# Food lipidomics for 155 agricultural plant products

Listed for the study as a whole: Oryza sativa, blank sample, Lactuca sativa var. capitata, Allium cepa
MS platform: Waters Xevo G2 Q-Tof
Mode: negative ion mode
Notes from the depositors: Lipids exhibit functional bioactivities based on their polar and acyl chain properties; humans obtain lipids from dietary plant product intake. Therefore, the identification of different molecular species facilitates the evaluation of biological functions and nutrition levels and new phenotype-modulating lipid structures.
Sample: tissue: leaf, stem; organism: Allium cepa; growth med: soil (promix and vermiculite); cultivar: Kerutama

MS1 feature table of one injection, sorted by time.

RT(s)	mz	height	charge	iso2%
287	801.555	4.6e2	-	-
287	998.530	4.1e2	-	-
287	693.442	2.4e2	-	-
287	800.545	4.9e2	-	-
287	944.582	4.8e2	-	-
287	969.531	4.7e2	-	-
287	1010.512	3.6e2	-	-
287	845.583	3.3e2	-	-
287	685.486	4.4e2	-	-
287	919.637	4.2e2	-	-
287	794.551	3.8e2	-	-
287	101.934	3.4e2	-	-
287	123.058	2.8e2	-	-
287	858.602	4.2e2	-	-
287	973.552	4.0e2	-	-
287	770.568	4.0e2	-	-
287	898.573	3.2e2	-	-
287	696.472	2.8e2	-	-
288	817.564	6.8e2	-	-
288	1009.528	3.4e2	-	-
288	1590.253	3.0e2	1	-
288	144.884	3.0e2	-	-
288	320.711	2.8e2	-	-
288	902.648	3.5e2	1	-
288	943.560	3.4e2	-	-
288	219.847	2.4e2	-	-
288	872.553	2.0e2	-	-
289	769.564	7.8e2	-	-
289	714.502	7.3e2	-	-
289	199.807	3.1e2	-	-
289	914.609	7.5e2	-	-
289	854.515	4.7e2	-	-
289	917.621	4.6e2	-	-
289	908.571	4.0e2	1	-
289	842.569	2.2e2	-	-
290	661.503	7.0e2	-	-
290	769.555	6.2e2	-	-
290	832.593	5.7e2	-	-
290	651.471	5.6e2	1	-
290	805.579	4.8e2	-	-
290	756.565	4.6e2	-	-
290	855.595	4.3e2	-	-
290	322.713	3.4e2	-	-
290	882.611	3.1e2	-	-
290	1011.553	2.2e2	-	-
290	953.527	8.1e2	-	-
290	819.544	5.9e2	-	-
290	879.641	5.3e2	-	-
290	969.515	4.0e2	-	-
290	844.589	7.4e2	-	-
290	472.385	7.2e2	-	-
290	847.576	5.6e2	1	-
290	917.556	5.3e2	-	-
290	970.567	3.6e2	-	-
290	747.603	2.7e2	-	-
290	695.467	7.9e2	-	-
290	199.802	2.8e2	-	-
291	109.038	6.5e2	-	-
291	843.558	2.8e2	-	-
291	142.882	2.6e2	-	-
291	693.445	2.2e2	-	-
291	697.480	2.0e2	-	-
291	219.847	4.0e2	-	-
291	841.598	3.8e2	-	-
291	995.538	2.6e2	-	-
292	322.717	2.2e2	-	-
292	144.880	6.5e2	-	-
292	858.618	4.9e2	-	-
292	546.449	3.0e2	-	-
292	106.040	2.2e2	-	-
293	1554.231	7.3e2	1	66
293	829.578	5.9e2	-	-
293	814.561	4.2e2	-	-
293	573.441	2.8e2	-	-
293	187.945	2.1e2	-	-
294	844.609	5.8e2	-	-
294	744.562	3.6e2	-	-
294	662.543	3.1e2	-	-
294	884.559	2.4e2	-	-
294	774.600	4.1e2	-	-
294	920.502	1.9e2	-	-
295	840.575	6.6e2	-	-
295	928.673	2.2e2	-	-
296	487.415	5.1e2	-	-
296	885.558	4.5e2	-	-
296	1166.779	4.4e2	1	-
296	182.839	2.4e2	-	-
297	858.605	4.5e2	-	-
297	797.622	3.2e2	-	-
297	1012.543	3.1e2	-	-
297	912.673	3.0e2	1	-
298	545.426	7.2e2	-	-
298	649.497	5.5e2	-	-
298	768.562	3.1e2	-	-
300	578.467	6.3e2	-	-
300	859.629	4.2e2	-	-
300	972.549	2.6e2	-	-
300	853.595	2.1e2	-	-
300	767.562	2.0e2	-	-
300	219.845	4.6e2	-	-
